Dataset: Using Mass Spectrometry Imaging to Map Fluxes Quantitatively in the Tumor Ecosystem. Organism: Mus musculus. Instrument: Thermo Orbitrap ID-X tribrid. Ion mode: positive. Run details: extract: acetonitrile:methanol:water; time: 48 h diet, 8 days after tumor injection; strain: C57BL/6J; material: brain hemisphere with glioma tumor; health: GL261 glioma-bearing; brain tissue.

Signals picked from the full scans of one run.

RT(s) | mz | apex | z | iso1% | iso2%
314 | 322.055 | 1.2e4 | - | - | -
314 | 344.091 | 1.1e4 | - | - | -
314 | 103.956 | 9.0e3 | - | - | -
314 | 84.044 | 8.9e3 | - | - | -
314 | 106.053 | 8.8e3 | - | - | -
314 | 123.100 | 7.6e3 | - | - | -
314 | 88.076 | 7.5e3 | - | - | -
314 | 133.063 | 6.3e3 | - | - | -
314 | 86.096 | 6.0e3 | - | - | -
314 | 237.911 | 4.7e3 | - | - | -
316 | 123.055 | 3.5e4 | - | - | -
316 | 104.069 | 3.3e4 | - | - | -
316 | 152.054 | 3.0e4 | - | - | -
316 | 229.155 | 2.6e4 | - | - | -
316 | 233.915 | 2.3e4 | - | - | -
316 | 158.092 | 1.9e4 | - | - | -
316 | 143.082 | 1.7e4 | - | - | -
316 | 86.060 | 1.4e4 | - | - | -
316 | 285.097 | 8.5e3 | - | - | -
318 | 123.043 | 2.9e4 | - | - | -
318 | 146.092 | 2.6e4 | - | - | -
320 | 85.028 | 3.9e4 | - | - | -
320 | 138.091 | 2.6e4 | - | - | -
320 | 93.040 | 2.4e4 | - | - | -
320 | 84.081 | 1.8e4 | - | - | -
321 | 95.049 | 6.9e4 | - | - | -
323 | 102.090 | 5.9e4 | - | - | -
323 | 162.101 | 4.2e4 | - | - | -
323 | 162.123 | 2.9e4 | - | - | -
323 | 162.096 | 2.6e4 | - | - | -
323 | 162.145 | 2.4e4 | - | - | -
323 | 132.102 | 2.2e4 | - | - | -
325 | 85.028 | 7.8e4 | - | - | -
325 | 165.052 | 6.8e4 | - | - | -
325 | 103.038 | 5.7e4 | - | - | -
325 | 162.732 | 4.1e4 | - | - | -
325 | 158.154 | 3.5e4 | - | - | -
325 | 247.165 | 3.3e4 | - | - | -
325 | 116.143 | 3.3e4 | - | - | -
325 | 102.127 | 2.8e4 | - | - | -
325 | 130.159 | 2.7e4 | - | - | -
327 | 248.113 | 5.6e4 | - | - | -
327 | 392.112 | 4.3e4 | - | - | -
327 | 121.965 | 2.8e4 | - | - | -
327 | 176.971 | 2.0e4 | - | - | -
329 | 147.119 | 4.3e4 | - | - | -
329 | 119.048 | 3.8e4 | - | - | -
331 | 322.107 | 7.2e4 | - | - | -
331 | 123.964 | 5.5e4 | - | - | -
331 | 314.085 | 5.4e4 | - | - | -
331 | 87.044 | 4.3e4 | - | - | -
331 | 239.139 | 3.9e4 | - | - | -
331 | 261.058 | 3.6e4 | - | - | -
331 | 148.060 | 3.4e4 | - | - | -
331 | 616.177 | 2.7e4 | - | - | -
331 | 149.026 | 2.5e4 | - | - | -
331 | 190.107 | 2.4e4 | - | - | -
331 | 189.123 | 1.9e4 | - | - | -
331 | 256.081 | 1.9e4 | - | - | -
331 | 133.063 | 1.8e4 | - | - | -
331 | 114.091 | 1.6e4 | - | - | -
331 | 357.213 | 1.6e4 | - | - | -
331 | 227.103 | 1.4e4 | - | - | -
331 | 130.086 | 1.2e4 | - | - | -
331 | 121.029 | 1.0e4 | - | - | -
332 | 235.913 | 7.0e4 | - | - | -
332 | 233.915 | 6.9e4 | - | - | -
332 | 380.972 | 4.1e4 | - | - | -
332 | 104.037 | 3.6e4 | - | - | -
332 | 144.102 | 2.8e4 | - | - | -
332 | 376.017 | 2.5e4 | - | - | -
332 | 130.050 | 2.4e4 | - | - | -
332 | 375.053 | 2.4e4 | - | - | -
332 | 176.091 | 2.4e4 | - | - | -
332 | 102.055 | 2.2e4 | - | - | -
332 | 95.060 | 1.9e4 | - | - | -
332 | 120.065 | 1.7e4 | - | - | -
332 | 137.046 | 1.6e4 | - | - | -
332 | 138.091 | 1.5e4 | - | - | -
332 | 237.911 | 1.4e4 | - | - | -
334 | 361.057 | 3.9e4 | - | - | -
336 | 194.066 | 4.9e4 | - | - | -
336 | 383.039 | 3.8e4 | - | - | -
336 | 389.086 | 3.3e4 | - | - | -
336 | 176.092 | 2.7e4 | - | - | -
336 | 340.980 | 2.4e4 | - | - | -
336 | 199.021 | 2.4e4 | - | - | -
336 | 276.998 | 2.2e4 | - | - | -
336 | 367.104 | 1.5e4 | - | - | -
336 | 354.976 | 1.1e4 | - | - | -
336 | 280.103 | 1.0e4 | - | - | -
336 | 373.038 | 9.7e3 | - | - | -
336 | 378.084 | 8.5e3 | - | - | -
336 | 365.105 | 8.4e3 | - | - | -
336 | 467.064 | 7.0e3 | - | - | -
336 | 219.097 | 6.7e3 | - | - | -
336 | 302.995 | 6.0e3 | - | - | -
336 | 163.071 | 6.0e3 | - | - | -
336 | 122.027 | 5.8e3 | - | - | -
336 | 342.166 | 5.5e3 | - | - | -
